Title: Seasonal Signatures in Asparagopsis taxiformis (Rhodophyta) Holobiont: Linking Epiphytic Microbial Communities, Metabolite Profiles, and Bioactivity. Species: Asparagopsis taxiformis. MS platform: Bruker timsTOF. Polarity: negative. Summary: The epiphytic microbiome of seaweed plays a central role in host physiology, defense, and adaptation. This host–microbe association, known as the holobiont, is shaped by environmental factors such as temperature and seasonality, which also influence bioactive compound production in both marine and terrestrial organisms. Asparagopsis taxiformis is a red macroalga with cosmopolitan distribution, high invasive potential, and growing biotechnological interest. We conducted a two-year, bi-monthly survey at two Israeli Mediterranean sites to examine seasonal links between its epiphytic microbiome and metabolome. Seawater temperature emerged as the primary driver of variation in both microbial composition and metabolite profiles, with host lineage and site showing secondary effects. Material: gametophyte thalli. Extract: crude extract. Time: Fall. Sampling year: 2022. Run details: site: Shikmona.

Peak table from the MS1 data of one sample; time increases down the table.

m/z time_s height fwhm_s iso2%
313.2389 450 2.2e3 62 -
367.2311 450 2.0e3 12 -
144.9754 451 1.8e3 32 -
501.3905 453 2.8e3 5 -
561.3500 453 2.8e3 8 -
455.3852 453 2.6e3 7 -
441.3689 453 1.6e3 4 -
114.9343 455 1.9e3 167 -
659.2874 457 1.9e3 4 -
194.9060 458 1.7e3 41 -
419.1523 459 1.4e3 5 -
353.2159 460 2.2e3 5 -
138.8754 461 1.2e3 8 -
554.3468 463 2.0e3 4 -
251.2020 464 2.0e3 9 -
182.8251 464 2.0e3 17 -
469.2851 465 2.4e3 5 -
368.3172 465 1.8e3 4 -
243.1967 467 2.1e3 60 -
357.2536 469 2.3e3 4 -
263.1659 470 3.0e3 5 -
352.8633 471 1.5e3 39 -
184.9681 472 1.4e3 14 -
286.8912 474 1.4e3 44 -
540.3670 476 2.4e3 5 -
154.9474 476 1.2e3 17 -
246.8986 478 2.4e3 70 -
144.9650 479 1.4e3 12 -
535.2873 481 2.9e3 7 -
537.3284 481 2.4e3 7 -
419.1518 484 2.0e3 21 -
623.3204 484 2.0e3 5 -
367.1637 484 1.6e3 30 -
443.3016 486 1.6e3 6 -
857.4747 488 2.2e3 4 -
144.9649 490 1.3e3 5 -
667.1135 491 2.3e3 5 -
221.1547 496 1.2e3 13 -
443.1419 497 2.4e3 41 -
345.2829 497 1.2e3 25 -
134.9731 501 2.2e3 76 -
535.2118 501 1.3e3 9 -
433.3322 502 2.4e3 7 -
511.3277 509 1.8e3 22 -
894.5237 514 1.5e3 6 -
343.2676 516 2.3e3 112 -
469.2386 518 2.5e3 64 -
489.2682 518 2.3e3 77 -
487.1948 518 1.4e3 24 -
327.1792 519 1.7e3 32 -
365.2185 523 2.2e3 36 -
369.2808 523 1.6e3 44 -
297.2438 527 2.3e3 98 -
522.3824 527 2.2e3 16 -
430.2492 527 1.7e3 42 -
534.3818 529 2.0e3 16 -
465.2243 532 2.6e3 54 -
521.2195 532 2.0e3 42 -
489.1906 532 1.5e3 65 -
116.9725 532 1.5e3 52 -
672.4880 532 1.3e3 9 -
154.9474 533 2.3e3 72 -
172.9580 533 2.1e3 77 -
367.3585 534 1.5e3 31 -
487.1934 536 1.4e3 15 -
411.2580 537 1.7e3 16 -
896.5411 539 1.8e3 6 -
236.1059 540 1.3e3 34 -
468.2341 542 1.8e3 72 -
355.3221 542 1.4e3 8 -
425.1853 544 1.6e3 27 -
456.2707 545 1.5e3 29 -
612.2720 549 2.2e3 19 -
477.2790 549 1.4e3 21 -
410.2665 551 2.8e3 58 -
448.2435 551 2.0e3 26 -
282.2793 551 1.6e3 9 -
470.2612 551 1.4e3 28 -
332.2955 553 2.4e3 29 -
680.3175 553 2.0e3 32 -
405.0371 554 2.4e3 29 -
917.6194 554 2.0e3 26 -
536.2955 554 1.2e3 11 -
963.6257 556 1.9e3 22 -
391.0210 556 1.9e3 21 -
305.0040 556 1.2e3 16 -
789.5725 558 1.8e3 26 -
953.5957 558 1.7e3 24 -
843.3931 560 2.8e3 10 -
556.3015 560 2.1e3 29 -
357.3199 560 1.3e3 37 -
600.5480 560 1.3e3 12 -
127.0014 562 1.5e3 27 -
447.2382 565 3.0e3 54 -
599.5442 566 2.6e3 15 -
555.3895 568 1.4e3 10 -
172.9105 569 1.8e3 20 -
485.2712 569 1.5e3 6 -
313.0790 571 2.3e3 8 -
236.9163 571 2.2e3 37 -
323.2586 576 2.2e3 9 -
653.4291 580 2.3e3 19 -
734.3097 580 1.9e3 11 -
983.5392 580 1.2e3 43 -
652.2870 582 2.8e3 9 -
648.2475 582 1.8e3 7 -
779.5672 582 1.3e3 14 -
447.2370 582 1.3e3 14 -
435.2967 584 1.9e3 98 -
236.9159 586 2.1e3 16 -
998.5552 586 1.7e3 31 -
172.9582 587 1.5e3 14 -
679.2759 587 1.3e3 9 -
563.2482 589 1.7e3 49 -
515.2815 589 1.6e3 47 -
653.5360 589 1.4e3 14 -
421.1491 590 1.5e3 38 -
154.9473 590 1.4e3 14 -
199.1705 592 1.4e3 25 -
485.2713 592 1.4e3 23 -
765.5281 594 2.6e3 17 -
311.2963 596 1.5e3 11 -
405.0369 600 3.0e3 17 -
741.5167 600 2.3e3 9 -
448.2432 600 2.0e3 8 -
517.2890 600 1.3e3 11 -
850.6174 602 2.4e3 39 -
702.3295 602 2.2e3 35 -
496.2823 602 1.9e3 15 -
680.3176 602 1.2e3 17 -
476.2759 605 1.7e3 19 -
218.8310 605 1.5e3 37 -
665.4892 607 2.0e3 93 -
720.3190 607 1.9e3 26 -
165.0411 609 2.3e3 9 -
669.4070 609 1.5e3 13 -
411.1694 611 2.7e3 39 -
236.1056 611 1.6e3 63 -
214.8350 611 1.5e3 33 -
677.5044 611 1.1e3 8 -
662.3269 613 1.3e3 8 -
378.2960 613 1.3e3 30 -
787.5567 615 2.5e3 49 -
294.1794 615 1.7e3 96 -
639.5203 617 1.0e3 13 -
216.8330 618 2.6e3 64 -
421.2813 618 1.6e3 71 -
221.1546 620 2.0e3 155 -
736.2888 620 1.9e3 15 -
1207.7658 622 2.1e3 11 -
536.3824 624 2.5e3 32 -
684.2918 624 1.4e3 9 -
788.5611 624 1.3e3 28 -
297.0473 630 3.0e3 7 -
653.5363 631 2.1e3 41 -
171.1028 631 1.8e3 57 -
840.5925 631 1.4e3 20 -
825.5711 631 1.4e3 24 -
671.4933 633 2.4e3 7 -
421.1491 633 2.1e3 75 -
799.5560 633 1.9e3 45 -
705.4740 633 1.9e3 21 -
733.4344 633 1.7e3 51 -
539.3909 633 1.5e3 17 -
347.2986 633 1.5e3 17 -
553.3117 633 1.4e3 13 -
837.5736 633 1.4e3 21 -
875.6661 633 1.4e3 11 -
651.4763 633 1.3e3 13 -
392.3117 635 2.7e3 76 -
791.5419 635 2.7e3 15 -
813.5719 635 2.6e3 46 -
718.8953 635 2.1e3 9 -
718.6900 635 1.8e3 11 -
757.5252 635 1.7e3 48 -
720.0558 635 1.7e3 11 -
713.4268 635 1.5e3 11 -
665.3165 635 1.5e3 17 -
523.3378 635 1.5e3 24 -
196.9020 635 1.5e3 26 -
277.1820 635 1.5e3 37 -
707.4899 635 1.4e3 13 -
797.5565 635 1.2e3 11 -
840.4782 635 1.1e3 15 -
732.3301 637 2.9e3 28 -
755.5275 637 2.7e3 56 -
695.4700 637 2.5e3 13 -
601.3549 637 2.3e3 64 -
174.0772 637 2.3e3 61 -
320.9981 637 2.2e3 8 -
719.0662 637 2.1e3 15 -
719.6992 637 2.0e3 13 -
657.3346 637 2.0e3 73 -
718.9783 637 2.0e3 9 -
720.0217 637 1.8e3 9 -
487.2686 637 1.8e3 24 -
718.8325 637 1.7e3 9 -
719.8495 637 1.6e3 9 -
718.6537 637 1.6e3 9 -
719.9609 637 1.5e3 11 -
171.1391 637 1.4e3 26 -
325.1849 637 1.4e3 11 -
468.2350 637 1.4e3 17 -
705.5120 637 1.3e3 11 -
719.5897 639 2.9e3 17 -
731.4368 639 2.7e3 57 -
981.5582 639 2.5e3 15 -
719.2144 639 2.2e3 13 -
343.2675 639 2.0e3 93 -
718.9310 639 2.0e3 13 -
718.8684 639 2.0e3 13 -
718.9597 639 1.9e3 9 -
718.7558 639 1.8e3 11 -
420.1531 639 1.6e3 59 -
555.3095 639 1.6e3 24 -
719.4525 639 1.6e3 15 -
340.3222 639 1.5e3 19 -
864.5218 639 1.5e3 17 -
410.2668 639 1.5e3 26 -
421.2811 639 1.4e3 31 -
984.5436 639 1.3e3 15 -
633.2864 639 1.1e3 11 -
517.2823 641 2.0e3 42 -
502.4194 641 2.0e3 55 -
740.6405 641 2.0e3 37 -
549.4230 641 1.9e3 72 -
717.5746 641 1.9e3 15 -
455.2716 641 1.8e3 57 -
765.5539 641 1.7e3 15 -
691.5201 641 1.7e3 49 -
666.3060 641 1.6e3 8 -
680.4509 641 1.3e3 36 -
726.6253 643 2.5e3 51 -
469.2869 643 1.6e3 62 -
774.6354 643 1.6e3 42 -
779.5732 643 1.6e3 38 -
352.2866 643 1.4e3 15 -
804.4987 643 1.2e3 11 -
931.4202 645 2.3e3 11 -
121.0296 645 1.9e3 35 -
749.5418 645 1.9e3 22 -
199.1704 645 1.8e3 64 -
127.0014 645 1.8e3 55 -
846.6388 645 1.8e3 38 -
487.3650 645 1.4e3 11 -
534.3020 646 2.9e3 11 -
750.3036 646 2.0e3 17 -
596.3762 646 1.9e3 46 -
511.2600 646 1.9e3 101 -
591.4301 646 1.6e3 50 -
656.3081 646 1.5e3 14 -
726.2605 648 3.0e3 15 -
605.4463 648 2.3e3 59 -
495.3208 648 1.9e3 15 -
703.5419 648 1.9e3 20 -
433.2634 648 1.6e3 60 -
682.6317 648 1.2e3 15 -
487.4008 648 1.2e3 26 -
473.2822 648 1.2e3 13 -
359.2621 648 1.1e3 7 -
253.0933 650 2.3e3 71 -
477.3874 650 2.1e3 68 -
645.5131 650 1.6e3 58 -
537.3500 650 1.6e3 29 -
612.3846 650 1.6e3 44 -
365.2186 652 2.4e3 72 -
363.1850 652 2.2e3 114 -
669.6045 652 2.2e3 44 -
611.4527 652 2.0e3 16 -
552.4644 652 1.9e3 7 -
144.9648 652 1.9e3 166 -
569.2825 652 1.7e3 36 -
725.4540 652 1.7e3 40 -
625.3987 652 1.7e3 48 -
129.0558 652 1.4e3 39 -
311.1173 654 2.5e3 90 -
671.3500 654 2.0e3 50 -
288.7787 654 1.8e3 30 -
671.2969 654 1.7e3 31 -
774.5380 654 1.7e3 14 -
606.4481 654 1.5e3 24 -
550.3853 655 2.7e3 77 -
735.5264 655 2.6e3 60 -
367.1625 655 2.5e3 87 -
773.6325 655 2.3e3 42 -
425.1854 655 1.9e3 49 -
755.4251 655 1.7e3 38 -
759.6175 657 2.9e3 78 -
827.5867 657 2.0e3 36 -
1129.7588 657 1.3e3 7 -
709.4895 659 2.6e3 37 -
531.3726 659 1.9e3 74 -
765.4856 659 1.7e3 18 -
419.3013 659 1.3e3 9 -
845.6356 661 2.2e3 55 -
237.0986 661 2.2e3 69 -
526.3131 661 1.6e3 30 -
325.1844 661 1.3e3 16 -
236.1056 661 1.3e3 16 -
954.5309 663 2.8e3 25 -
332.2921 663 2.4e3 41 -
391.0208 663 2.2e3 8 -
666.3037 663 2.1e3 8 -
615.3622 663 2.0e3 77 -
536.2941 663 1.8e3 8 -
732.4384 663 1.6e3 24 -
158.9391 663 1.5e3 19 -
172.8432 663 1.5e3 27 -
277.1824 663 1.5e3 15 -
487.2683 663 1.4e3 25 -
383.1748 665 2.5e3 90 -
731.6271 665 2.1e3 47 -
452.0171 665 2.0e3 7 -
294.1796 665 1.3e3 36 -
703.5428 665 1.2e3 9 -
486.2735 665 1.1e3 15 -
674.2882 666 1.8e3 8 -
833.6766 670 2.8e3 91 -
443.1415 670 2.8e3 75 -
680.2775 671 1.2e3 9 -
626.5082 673 2.7e3 28 -
955.5401 673 2.7e3 29 56
1033.5212 673 2.5e3 20 60
756.5295 673 1.7e3 51 -
101.9337 674 1.3e3 17 -
352.2049 674 1.2e3 11 -
687.5233 675 1.9e3 15 -
977.5120 677 1.5e3 14 -
194.9061 678 1.6e3 29 -
591.4628 679 2.9e3 19 -
665.5358 679 2.5e3 42 -
570.2435 679 2.2e3 7 -
683.3353 679 1.4e3 8 -
605.4786 681 2.2e3 19 -
345.0161 686 2.7e3 12 -
332.2962 686 2.6e3 11 -
566.4787 686 1.4e3 6 -
536.2940 688 1.7e3 11 -
801.5734 688 1.3e3 11 -
815.5882 689 1.8e3 36 -
437.3190 689 1.7e3 5 -
456.2696 689 1.4e3 11 -
220.1465 689 1.4e3 6 -
461.3630 690 2.4e3 6 -
314.8936 690 2.3e3 23 -
791.5425 690 1.1e3 8 -
316.8896 695 2.6e3 18 -
234.9206 695 2.2e3 18 -
374.8602 695 1.6e3 14 -
174.9538 697 2.6e3 16 -
156.9433 698 2.0e3 17 -
256.9227 699 1.8e3 12 -
100.9679 700 2.7e3 17 -
380.8477 700 2.1e3 11 -
356.8486 700 1.5e3 13 -
290.9039 700 1.3e3 15 -
254.9267 700 1.3e3 11 -
322.8772 702 1.4e3 5 -
416.8146 703 2.3e3 8 -
436.8211 703 1.5e3 6 -
303.0365 703 1.5e3 6 -
525.2103 703 1.3e3 9 -
156.9550 705 1.7e3 10 -
132.9004 707 1.9e3 10 -
304.8584 708 1.6e3 8 -
180.9266 710 2.6e3 25 -
134.9732 710 2.2e3 76 -
956.5463 711 1.5e3 8 -
288.8883 713 2.0e3 15 -
410.8233 713 1.7e3 9 -
119.9471 715 1.7e3 12 -
458.8281 716 2.8e3 27 -
354.8598 716 2.2e3 13 -
226.8305 716 1.4e3 21 -
368.8375 716 1.3e3 10 -
429.2141 716 1.1e3 7 -
120.9489 717 2.0e3 12 -
248.8954 719 1.6e3 13 -
498.8202 719 1.4e3 15 -
116.9726 720 2.2e3 25 -
240.8710 724 2.1e3 17 -
474.8489 724 1.9e3 41 -
160.8926 724 1.5e3 10 -
237.8712 724 1.4e3 9 -
456.8040 725 2.2e3 36 -
162.8938 725 2.0e3 18 -
390.8321 725 1.9e3 45 -
734.7358 725 1.3e3 18 -
930.6897 726 2.4e3 28 -
138.9106 726 2.2e3 57 -
840.6991 726 2.1e3 26 -
192.9115 726 1.9e3 61 -
628.7717 728 2.4e3 29 -
522.8071 729 2.9e3 35 -
246.9429 729 2.6e3 53 -
540.8201 729 2.3e3 52 -
620.7858 729 2.2e3 29 -
351.8913 729 1.7e3 17 -
331.8947 729 1.6e3 15 -
270.9429 730 2.8e3 56 -
